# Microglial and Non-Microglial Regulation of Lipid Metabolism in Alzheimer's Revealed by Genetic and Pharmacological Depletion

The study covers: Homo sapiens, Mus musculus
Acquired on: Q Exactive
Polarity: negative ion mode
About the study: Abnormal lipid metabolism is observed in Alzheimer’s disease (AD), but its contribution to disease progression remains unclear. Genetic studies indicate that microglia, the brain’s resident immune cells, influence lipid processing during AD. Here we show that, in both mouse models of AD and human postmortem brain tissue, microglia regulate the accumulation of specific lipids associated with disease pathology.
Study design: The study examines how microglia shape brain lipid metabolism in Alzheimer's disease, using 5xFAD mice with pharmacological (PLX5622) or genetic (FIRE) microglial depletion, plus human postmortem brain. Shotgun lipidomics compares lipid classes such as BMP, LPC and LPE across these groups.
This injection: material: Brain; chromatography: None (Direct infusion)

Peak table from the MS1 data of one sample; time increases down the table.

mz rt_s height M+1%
914.493 4 3.6e4 -
838.466 4 3.6e4 -
619.285 4 3.8e4 -
832.540 4 3.6e4 -
917.510 5 4.4e4 -
681.500 5 4.3e4 -
879.521 5 4.0e4 -
820.602 5 3.8e4 -
506.322 6 3.6e4 -
831.486 6 3.4e4 -
776.477 7 3.7e4 -
814.719 7 3.5e4 -
845.606 8 4.2e4 79
532.295 8 3.3e4 -
856.496 8 4.4e4 -
782.506 8 3.6e4 -
874.603 8 3.5e4 -
760.582 8 2.9e4 -
604.947 8 2.7e4 -
791.596 8 2.7e4 -
884.565 9 3.7e4 -
906.592 9 3.5e4 -
835.574 9 2.7e4 -
844.456 9 3.3e4 -
914.493 9 3.3e4 -
619.285 10 3.2e4 -
835.485 10 3.2e4 -
684.603 10 3.6e4 -
945.500 11 3.5e4 -
875.489 11 3.3e4 -
807.608 11 2.6e4 -
809.588 12 4.0e4 -
604.513 12 3.9e4 -
920.588 12 3.8e4 -
702.541 13 4.1e4 -
770.565 13 3.9e4 -
806.499 13 2.8e4 -
893.617 13 3.8e4 -
873.593 13 3.7e4 -
844.480 13 3.4e4 -
591.399 13 3.3e4 -
833.501 13 2.6e4 -
819.610 13 2.5e4 -
656.572 14 4.0e4 -
807.569 14 3.7e4 -
732.551 14 2.9e4 -
873.519 14 4.3e4 -
846.478 14 2.7e4 -
848.516 15 3.4e4 -
780.582 15 2.5e4 -
819.571 15 3.8e4 -
814.513 15 3.7e4 -
776.477 15 3.3e4 -
771.428 15 3.1e4 -
776.495 16 4.4e4 -
869.479 16 4.3e4 -
704.941 16 3.5e4 -
860.470 16 3.7e4 -
886.441 17 4.3e4 -
833.502 17 4.1e4 -
832.540 17 4.0e4 -
795.593 17 3.9e4 -
904.651 17 3.6e4 -
820.540 17 3.5e4 -
904.594 17 3.2e4 -
735.470 17 3.0e4 -
916.650 17 2.9e4 -
904.513 18 4.5e4 -
772.580 18 4.4e4 -
770.566 18 4.3e4 -
626.525 18 4.1e4 -
821.465 18 4.0e4 -
531.302 18 3.8e4 -
902.635 18 3.6e4 -
532.296 18 3.5e4 -
820.639 18 3.4e4 -
770.932 18 3.4e4 -
875.488 18 3.2e4 -
629.373 18 3.1e4 -
851.588 18 3.0e4 -
872.670 18 4.2e4 -
793.546 18 4.0e4 -
711.451 18 3.8e4 -
725.528 18 3.5e4 -
933.495 18 3.3e4 -
680.572 18 3.1e4 -
947.581 18 3.1e4 -
739.483 19 3.1e4 -
886.505 19 3.0e4 -
970.918 19 3.8e4 -
604.947 19 3.7e4 -
838.518 19 3.4e4 -
902.542 20 3.2e4 -
870.925 20 2.4e4 -
810.596 20 2.6e4 -
746.557 21 4.4e4 -
591.399 21 3.4e4 -
754.548 22 3.5e4 -
568.265 22 2.5e4 -
852.523 22 2.2e4 -
890.680 23 3.3e4 -
911.555 23 2.8e4 -
641.524 23 2.4e4 -
820.538 24 3.7e4 -
531.302 24 2.5e4 -
640.343 24 2.4e4 -
873.637 24 3.2e4 -
833.515 25 3.8e4 -
832.541 25 2.3e4 -
738.537 25 2.2e4 -
714.504 26 3.2e4 -
944.506 27 3.5e4 -
588.953 27 3.4e4 -
680.571 27 4.4e4 -
545.318 27 4.2e4 -
604.948 27 4.1e4 -
902.635 27 4.0e4 -
673.477 27 4.0e4 -
506.322 27 3.9e4 -
628.380 27 3.8e4 -
870.925 27 3.5e4 -
711.451 27 3.5e4 -
926.516 27 2.7e4 -
500.252 27 2.6e4 -
950.441 27 2.6e4 -
776.477 28 4.2e4 -
702.531 28 3.4e4 -
735.470 28 3.3e4 -
780.581 28 3.2e4 -
684.603 28 3.2e4 -
919.596 28 3.4e4 -
787.501 28 3.2e4 -
770.932 28 3.1e4 -
868.539 28 2.9e4 -
786.498 28 2.9e4 -
879.522 29 4.2e4 -
850.507 29 3.5e4 -
753.558 29 3.3e4 -
807.608 29 3.3e4 -
905.516 29 3.1e4 -
903.520 29 2.7e4 -
651.472 29 3.1e4 -
875.488 29 2.8e4 -
844.483 29 2.5e4 -
800.562 30 4.3e4 -
806.499 30 4.1e4 -
858.549 31 3.8e4 -
904.513 31 3.2e4 -
746.557 31 3.0e4 -
849.593 32 4.5e4 -
718.534 32 3.2e4 -
604.947 32 3.0e4 -
591.399 33 3.2e4 -
531.302 33 2.5e4 -
886.441 33 3.5e4 -
867.660 33 3.0e4 -
904.556 33 2.8e4 -
738.537 33 2.2e4 -
904.595 34 3.2e4 -
818.605 34 2.4e4 -
806.499 35 3.6e4 -
842.929 35 3.6e4 -
889.505 35 3.2e4 -
904.651 35 2.7e4 -
868.540 35 2.4e4 -
844.483 35 2.7e4 -
838.519 35 2.7e4 -
654.556 36 3.0e4 -
864.612 36 2.9e4 -
629.373 36 2.5e4 -
919.596 36 2.3e4 -
877.585 37 2.2e4 -
901.540 37 2.7e4 -
847.502 38 4.2e4 -
810.539 38 3.4e4 -
684.471 38 2.6e4 -
558.330 38 4.3e4 -
758.566 38 4.1e4 -
715.565 38 3.4e4 -
876.482 38 3.0e4 -
822.630 38 2.7e4 -
873.637 38 2.6e4 -
661.543 39 3.2e4 -
879.521 39 3.1e4 -
864.467 39 2.4e4 -
704.941 39 3.6e4 -
866.499 39 3.5e4 -
506.322 39 2.8e4 -
628.379 40 3.7e4 -
655.504 40 3.2e4 -
656.572 40 3.2e4 -
860.552 40 2.9e4 -
680.571 40 2.6e4 -
619.285 41 3.9e4 -
848.516 41 3.8e4 -
902.634 41 3.8e4 -
867.517 41 2.6e4 -
821.465 41 4.2e4 -
692.939 41 3.9e4 -
875.488 41 3.8e4 -
